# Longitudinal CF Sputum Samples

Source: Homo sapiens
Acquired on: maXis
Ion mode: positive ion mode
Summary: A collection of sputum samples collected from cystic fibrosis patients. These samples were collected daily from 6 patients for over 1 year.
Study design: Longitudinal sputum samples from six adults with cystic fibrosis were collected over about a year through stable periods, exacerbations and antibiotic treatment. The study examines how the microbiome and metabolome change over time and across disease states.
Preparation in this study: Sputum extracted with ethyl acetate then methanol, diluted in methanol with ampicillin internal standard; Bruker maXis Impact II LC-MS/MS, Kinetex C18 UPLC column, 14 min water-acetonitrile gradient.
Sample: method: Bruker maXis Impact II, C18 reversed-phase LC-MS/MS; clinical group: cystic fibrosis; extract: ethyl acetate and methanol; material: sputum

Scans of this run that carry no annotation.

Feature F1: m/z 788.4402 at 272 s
302.135: 100
173.090: 43
243.134: 39
415.218: 29
145.095: 18
215.139: 17
86.092: 14
416.223: 13
528.303: 12
303.140: 10
387.223: 9
199.180: 9
197.129: 8
129.098: 8
356.217: 8
136.073: 7
529.305: 6
500.310: 6
84.038: 6
369.211: 6
657.348: 5
227.173: 5

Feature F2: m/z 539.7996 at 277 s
212.102: 100
297.156: 77
86.091: 45
325.152: 34
129.099: 30
72.074: 29
325.189: 28
280.163: 19
342.212: 18
200.139: 17
213.107: 14
84.040: 14
242.148: 14
118.084: 14
70.060: 13
453.248: 12
298.157: 11
136.073: 11
169.059: 11
167.082: 11
326.186: 11
184.106: 10

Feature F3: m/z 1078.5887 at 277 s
641.364: 100
438.236: 43
325.150: 42
453.246: 40
325.188: 36
762.415: 35
524.282: 35
212.103: 29
642.367: 24
297.156: 16
754.445: 15
326.188: 14
297.189: 14
624.335: 13
454.247: 13
763.418: 12
643.372: 10
280.164: 10
425.254: 10
342.216: 9
439.240: 9
961.508: 8

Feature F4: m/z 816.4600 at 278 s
272.176: 100
315.170: 49
159.091: 49
297.154: 47
586.337: 39
501.249: 38
300.170: 31
483.235: 31
614.328: 26
287.170: 25
428.253: 24
596.320: 24
473.250: 22
269.160: 21
400.257: 21
200.141: 20
273.181: 20
203.140: 19
410.242: 19
255.150: 19
86.092: 17
370.154: 16

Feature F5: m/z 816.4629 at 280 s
272.176: 100
315.168: 39
297.157: 38
300.171: 33
159.089: 33
501.245: 25
86.091: 21
483.236: 21
428.252: 21
400.256: 20
273.180: 19
614.332: 19
269.161: 18
410.241: 18
287.173: 17
816.463: 17
596.320: 16
586.336: 15
200.140: 13
255.147: 13
187.085: 11
203.138: 10

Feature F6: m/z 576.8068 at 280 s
120.077: 100
219.149: 50
564.318: 20
121.082: 18
230.079: 16
271.179: 13
565.320: 12
343.161: 12
86.093: 12
247.143: 11
159.092: 9
220.150: 8
288.203: 8
329.146: 8
129.098: 7
300.154: 7
226.116: 7
72.076: 7
130.062: 7
277.118: 7
113.066: 6
202.082: 6

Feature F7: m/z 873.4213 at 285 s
388.100: 100
501.184: 95
572.220: 73
473.187: 39
643.257: 30
86.091: 27
273.073: 27
231.060: 24
502.187: 22
389.101: 22
573.222: 18
360.103: 14
158.042: 13
474.194: 13
370.089: 13
231.170: 12
455.175: 12
256.165: 10
203.064: 8
157.131: 7
503.189: 6
185.125: 6

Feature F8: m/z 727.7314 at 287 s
187.142: 100
120.078: 28
86.092: 26
215.137: 24
230.077: 19
377.145: 19
188.146: 18
136.073: 17
129.101: 13
349.153: 12
101.067: 11
262.115: 10
242.152: 10
143.115: 9
173.052: 8
277.156: 8
177.104: 8
293.112: 7
205.100: 7
159.086: 7
704.371: 7
212.102: 6

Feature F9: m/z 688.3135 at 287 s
159.090: 100
301.154: 49
240.098: 45
104.049: 30
318.183: 20
290.131: 19
557.217: 18
212.105: 15
129.062: 13
318.133: 12
120.077: 11
160.093: 11
130.059: 9
86.092: 8
132.077: 8
371.146: 8
558.225: 8
241.099: 7
529.231: 7
295.146: 6
187.082: 6
530.224: 5

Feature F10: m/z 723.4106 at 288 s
86.092: 100
212.102: 86
187.143: 58
129.100: 48
70.060: 41
120.076: 28
325.189: 26
167.079: 25
184.106: 24
644.263: 22
189.124: 22
299.169: 20
101.067: 20
84.075: 19
84.040: 18
215.137: 17
386.179: 17
226.117: 17
72.077: 16
547.785: 15
326.190: 15
297.191: 15

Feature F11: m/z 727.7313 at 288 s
187.143: 100
86.091: 45
129.099: 31
120.077: 24
230.074: 21
101.066: 18
215.138: 18
377.146: 17
262.087: 17
136.073: 17
212.102: 15
226.118: 14
375.171: 14
70.059: 13
188.145: 13
84.039: 11
84.077: 11
349.153: 10
644.263: 9
72.076: 9
347.176: 9
202.083: 8

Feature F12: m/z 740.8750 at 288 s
219.148: 100
120.077: 92
616.344: 20
230.074: 19
247.141: 18
220.151: 15
187.067: 14
343.159: 13
215.140: 10
86.093: 9
329.154: 9
72.071: 9
476.218: 9
112.083: 9
459.208: 8
416.191: 8
219.095: 7
217.118: 7
315.169: 7
157.065: 7
225.171: 7
397.213: 6

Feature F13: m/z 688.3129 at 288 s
159.089: 100
240.096: 42
301.154: 30
104.049: 26
371.142: 19
318.183: 17
160.093: 16
557.216: 12
129.062: 10
132.076: 7
290.135: 7
195.075: 7
295.136: 7
302.160: 7
197.128: 6
318.128: 6
241.107: 6
372.147: 6
120.077: 6
130.063: 6
558.218: 6
212.096: 6

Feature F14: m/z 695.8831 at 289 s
240.098: 100
258.110: 83
129.099: 79
357.178: 55
183.075: 41
359.153: 34
428.213: 31
114.051: 25
331.164: 21
329.185: 20
86.092: 19
260.090: 18
244.131: 18
393.246: 16
201.085: 15
259.114: 15
272.121: 15
242.188: 14
241.097: 14
472.245: 12
143.117: 12
501.265: 12

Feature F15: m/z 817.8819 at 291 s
120.078: 100
187.142: 71
110.068: 50
86.092: 36
70.060: 32
185.090: 29
207.111: 24
84.039: 21
101.066: 21
386.169: 18
157.095: 17
332.162: 15
188.146: 14
231.096: 13
215.139: 13
167.081: 12
267.107: 11
314.152: 10
121.081: 10
235.111: 10
233.164: 8
440.189: 7

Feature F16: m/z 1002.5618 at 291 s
373.187: 100
159.090: 82
782.423: 42
669.337: 34
486.272: 34
687.352: 32
428.249: 31
315.166: 26
374.191: 23
272.174: 21
300.168: 20
400.255: 18
800.424: 18
287.172: 18
543.295: 17
600.317: 16
783.422: 15
670.340: 14
630.382: 13
517.303: 12
297.156: 12
483.256: 12

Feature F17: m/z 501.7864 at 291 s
159.089: 100
86.092: 48
272.176: 28
159.110: 27
160.094: 17
373.187: 11
297.152: 9
203.137: 8
132.077: 7
187.088: 7
129.102: 7
131.070: 7
202.079: 7
181.097: 6
187.140: 6
120.075: 6
227.171: 6
256.126: 6
300.168: 6

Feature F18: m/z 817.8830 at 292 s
120.077: 100
187.143: 42
110.069: 26
70.059: 22
157.093: 21
386.169: 19
207.109: 19
86.091: 17
185.089: 14
332.159: 13
235.104: 10
84.041: 10
121.084: 8
267.108: 8
101.069: 7
167.080: 7
215.137: 7
129.099: 6
231.099: 6
113.067: 6
239.115: 6
348.194: 6

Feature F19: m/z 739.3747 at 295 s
136.073: 100
217.082: 39
281.150: 32
70.060: 26
245.076: 22
226.118: 21
313.154: 13
199.070: 13
72.075: 12
410.207: 11
282.152: 10
137.076: 10
323.171: 9
198.124: 9
181.060: 9
86.092: 8
653.833: 7
697.369: 7
118.085: 7
227.120: 7
126.052: 6
654.843: 6

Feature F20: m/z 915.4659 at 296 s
543.235: 100
301.104: 66
430.150: 60
259.091: 51
789.983: 39
614.267: 36
129.100: 30
431.150: 29
677.968: 24
101.065: 17

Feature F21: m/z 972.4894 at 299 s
572.220: 100
501.184: 74
643.258: 54
388.100: 45
644.261: 21
573.225: 19
473.187: 18
547.290: 17
756.342: 15
502.187: 14
256.164: 10
231.061: 10
86.094: 8
743.416: 7
389.100: 7
355.235: 7
855.412: 7
273.070: 6
548.294: 6
316.163: 5
342.088: 5
483.169: 5

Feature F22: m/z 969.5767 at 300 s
572.220: 100
643.257: 73
501.184: 61
388.100: 54
573.223: 30
473.192: 22
547.286: 17
502.186: 17
86.092: 16
644.258: 15
256.166: 10
231.063: 9
548.293: 8
273.074: 7
389.103: 7
756.347: 7
474.193: 7
574.225: 6
158.041: 6
185.127: 6
355.233: 6
379.196: 5

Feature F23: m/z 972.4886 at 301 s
572.222: 100
388.100: 79
501.184: 77
643.258: 70
473.188: 41
86.091: 25
573.223: 23
502.184: 22
231.065: 18
644.264: 15
389.104: 14
256.161: 13
756.351: 12
273.071: 12
158.045: 9
474.190: 7
455.178: 7
503.190: 7
547.290: 7
360.109: 6
758.350: 6
574.223: 5

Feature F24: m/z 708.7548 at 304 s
86.092: 100
129.100: 69
186.122: 38
229.120: 34
342.206: 33
228.134: 29
171.110: 18
404.252: 14
201.121: 14
120.077: 13
84.075: 13
625.408: 13
299.205: 12
398.253: 12
370.173: 11
313.222: 11
341.218: 10
314.225: 9
249.163: 9
136.072: 9
242.182: 9
277.155: 9

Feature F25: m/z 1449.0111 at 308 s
729.393: 100
730.400: 37
535.285: 32
438.238: 25
632.344: 23
614.331: 17
536.296: 12
633.353: 10
615.328: 10
876.474: 10
731.396: 8
877.469: 8
420.217: 5
439.247: 5
361.224: 4
264.169: 4
732.381: 4
517.283: 4

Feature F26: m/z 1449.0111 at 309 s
729.393: 100
730.397: 52
535.288: 29
632.341: 23
438.236: 19
614.327: 14
731.395: 12
876.462: 12
536.292: 9
615.330: 9
633.342: 9
420.226: 4
1259.336: 4
341.186: 4
264.166: 4
729.288: 3
517.281: 3
732.384: 3
877.468: 3
537.298: 2
1259.672: 2
415.231: 2

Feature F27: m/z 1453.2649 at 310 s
729.393: 100
730.392: 56
632.342: 26
438.236: 23
535.285: 22
614.328: 14
731.395: 14
876.460: 12
633.349: 11
536.287: 10
615.326: 10
732.404: 5
877.470: 5
264.172: 4
167.116: 4
439.245: 4
421.214: 4
761.392: 4
341.183: 4
439.211: 4

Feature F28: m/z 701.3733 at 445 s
701.373: 100
539.321: 11
540.315: 6
123.040: 5
181.081: 5
209.080: 4
237.109: 3
197.079: 3
337.266: 3
153.050: 3
221.111: 3
207.100: 3

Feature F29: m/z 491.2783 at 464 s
184.071: 100
104.102: 31
124.996: 10
86.093: 10
478.327: 7
313.274: 6
258.108: 5
209.078: 3
95.042: 3
166.063: 2

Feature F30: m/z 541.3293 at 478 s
485.265: 100
104.102: 60
539.319: 31
339.290: 31
146.979: 23
486.267: 19
86.092: 9
184.071: 9
123.038: 8
441.238: 7
137.053: 6
105.109: 4
235.135: 4
293.176: 4
181.080: 4
340.296: 4
504.354: 4

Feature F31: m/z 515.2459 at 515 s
123.039: 100
137.054: 55
133.086: 51
90.060: 44
109.097: 37
179.107: 37
89.053: 34
237.152: 34

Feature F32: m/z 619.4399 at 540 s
619.440: 100
123.039: 5
123.077: 4
323.146: 3
255.118: 3
540.003: 3
281.135: 3
183.060: 3
361.272: 3
197.076: 2
137.052: 2

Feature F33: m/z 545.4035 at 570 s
545.402: 100
123.039: 16
255.122: 8
193.082: 6
239.127: 5

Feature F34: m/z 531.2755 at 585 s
119.082: 100
133.062: 12
263.129: 11
120.085: 10
197.080: 6
123.039: 5
193.082: 5
135.077: 4
137.054: 4
251.125: 4
123.078: 4
277.175: 3
113.055: 3
115.070: 3
195.099: 3
515.378: 3
107.082: 3
83.042: 3
91.045: 3
339.179: 3

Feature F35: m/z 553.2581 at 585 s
553.258: 100
123.039: 10
419.186: 10
295.149: 7
181.082: 7
269.136: 7
97.062: 6
121.061: 6
196.065: 6
113.057: 6
209.079: 6
283.109: 6
293.137: 5
81.065: 5
251.124: 5
279.125: 5
111.076: 5
151.148: 5
323.151: 5
550.619: 5

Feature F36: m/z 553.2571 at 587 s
553.255: 100
123.038: 16
419.189: 12
181.081: 10
251.126: 9
193.079: 8
237.108: 7
551.629: 6
183.062: 6
307.116: 6
307.152: 6
227.088: 6
197.078: 5
255.119: 5

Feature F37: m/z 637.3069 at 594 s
581.243: 100
393.087: 66
337.024: 60
525.181: 47
582.248: 37
637.306: 19
147.115: 13
526.186: 12
394.091: 10
239.045: 9
469.118: 8
583.252: 7
338.027: 6
295.110: 3
449.150: 3
260.993: 3
227.046: 3
163.014: 3
339.029: 3
83.045: 2
148.117: 2
413.056: 2

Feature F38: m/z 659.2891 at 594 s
659.288: 100
582.246: 4
197.083: 3
583.246: 3
123.038: 3
221.110: 2
526.183: 2
639.315: 2
179.067: 2
255.126: 2
391.160: 2
251.160: 2
295.150: 2
125.021: 2
237.107: 2
256.122: 2
207.059: 1

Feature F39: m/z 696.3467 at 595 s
659.288: 100
581.245: 46
637.303: 26
660.290: 23
582.248: 20
525.182: 14
393.089: 10
337.025: 9
638.314: 8
583.246: 4
469.116: 4
526.185: 4
137.053: 3
295.113: 2
394.092: 2
351.180: 2
239.047: 2
123.039: 2

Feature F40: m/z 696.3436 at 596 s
659.289: 100
581.243: 52
637.307: 24
660.287: 21
582.248: 18
525.181: 17
393.085: 13
638.311: 12
337.023: 10
526.183: 5
239.048: 3
147.117: 3
583.250: 3
295.105: 3
661.297: 3
123.037: 2
325.167: 2
394.086: 2
237.116: 2
164.079: 2

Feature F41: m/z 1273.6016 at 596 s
637.307: 100
638.309: 33
581.244: 25
582.251: 8
639.305: 6
583.253: 2

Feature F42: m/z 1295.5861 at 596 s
659.289: 100
660.289: 32
637.308: 14
638.313: 13
661.295: 11
639.322: 7
661.416: 4

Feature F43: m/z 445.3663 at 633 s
445.367: 100
123.038: 10
443.351: 7
109.097: 7
181.079: 5
107.083: 4
183.057: 4
237.143: 4
255.120: 3
295.152: 3
125.052: 3
105.063: 3

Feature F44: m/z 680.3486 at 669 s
643.294: 100
509.187: 24
644.296: 22
279.115: 12
223.052: 10
453.124: 8
565.250: 7
510.189: 7
335.177: 6
621.312: 6
271.203: 5
215.142: 4
622.314: 3
566.253: 3
454.124: 3
280.116: 2

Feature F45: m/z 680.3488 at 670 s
643.294: 100
509.189: 24
644.294: 20
279.116: 17
453.125: 14
223.052: 14
271.205: 8
621.310: 6
510.190: 5
181.081: 5
215.142: 5
123.039: 4
643.226: 4
565.251: 4
323.149: 4
335.179: 3
137.056: 3
255.118: 3
251.124: 3
209.081: 3
253.105: 3
241.058: 3

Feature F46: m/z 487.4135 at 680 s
487.413: 100
123.037: 16
485.397: 9
137.058: 5
123.115: 5
221.113: 5
193.083: 4
253.142: 4
181.077: 4
95.081: 4
123.078: 4
99.040: 3
223.092: 3
325.163: 3

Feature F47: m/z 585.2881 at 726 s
123.039: 100
181.079: 55
209.077: 52
197.078: 50
137.054: 49
195.097: 40
183.062: 38
329.158: 36
223.094: 32
325.163: 31
123.079: 30
265.143: 26
237.108: 25
281.107: 23
327.136: 23
269.133: 23
313.164: 23
279.117: 22
237.147: 22
255.115: 22
335.182: 22
267.117: 21

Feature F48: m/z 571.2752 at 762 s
123.038: 100
193.082: 56
255.123: 45
329.158: 45
569.496: 44
269.136: 43
181.084: 41
137.055: 39
209.075: 38
313.162: 38
197.078: 37
195.097: 30
253.106: 30
569.292: 29
251.126: 27
279.124: 26
239.090: 24
237.110: 21
311.143: 21
369.188: 20
221.112: 20
121.059: 19

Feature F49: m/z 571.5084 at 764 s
571.508: 100
123.039: 24
181.082: 14
137.054: 12
325.165: 9
193.083: 9
255.121: 9
329.153: 8
313.160: 8
211.094: 8
183.064: 8
237.109: 8
195.096: 7
209.080: 7
253.106: 7
121.059: 7
569.491: 6
279.123: 6
295.152: 6
235.129: 6
165.047: 6
253.137: 6

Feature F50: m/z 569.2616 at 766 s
123.038: 100
181.081: 78
267.120: 50
193.082: 49
325.168: 44
209.076: 43
237.112: 42
253.105: 40
311.148: 37
313.161: 36
197.077: 34
223.094: 32
137.055: 31
123.076: 30
293.137: 29
179.106: 26
251.127: 26
295.149: 26
279.122: 26
269.134: 24
163.072: 23
295.119: 23

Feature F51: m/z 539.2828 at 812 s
282.280: 100
123.038: 21
299.301: 17
281.295: 16
295.153: 16
293.137: 14
283.285: 13
251.124: 12
209.077: 12
235.132: 11
195.098: 11
537.268: 10
279.120: 10
181.079: 10
193.079: 9
293.170: 9
197.079: 8
237.116: 8
137.054: 8
179.104: 8
279.158: 8
179.066: 7

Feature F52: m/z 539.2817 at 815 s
282.279: 100
283.283: 22
281.297: 12
123.038: 11
299.306: 10
181.083: 7
237.111: 7
300.308: 6
295.148: 5
137.055: 5
179.067: 4
195.100: 4
267.120: 4
295.113: 4
223.098: 4
121.058: 3
279.124: 3
193.086: 3
221.115: 3
539.283: 3
309.169: 3
177.086: 2

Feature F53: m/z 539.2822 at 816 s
282.280: 100
299.308: 18
283.283: 17
123.038: 16
281.294: 12
181.082: 11
193.081: 9
237.107: 7
195.097: 5
251.126: 5
295.157: 5
281.136: 5
283.115: 5
279.121: 4
221.111: 4
137.057: 4
255.122: 4
279.155: 4
253.105: 4
209.075: 4
351.177: 3
537.262: 3

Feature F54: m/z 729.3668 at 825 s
685.436: 100
686.439: 55
687.444: 12
123.038: 4
369.189: 3
295.155: 3
255.117: 3
209.080: 3
181.084: 2
137.054: 2
329.157: 2

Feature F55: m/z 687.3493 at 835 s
685.438: 100
329.154: 35
123.038: 30
137.053: 25
255.122: 23
209.073: 19
179.066: 18
181.083: 18
195.101: 17
253.103: 15
385.187: 15
323.151: 15
223.097: 13
387.200: 13
327.140: 13
341.159: 13
193.083: 12
237.108: 12
183.063: 11
239.086: 11
138.060: 10
383.166: 10
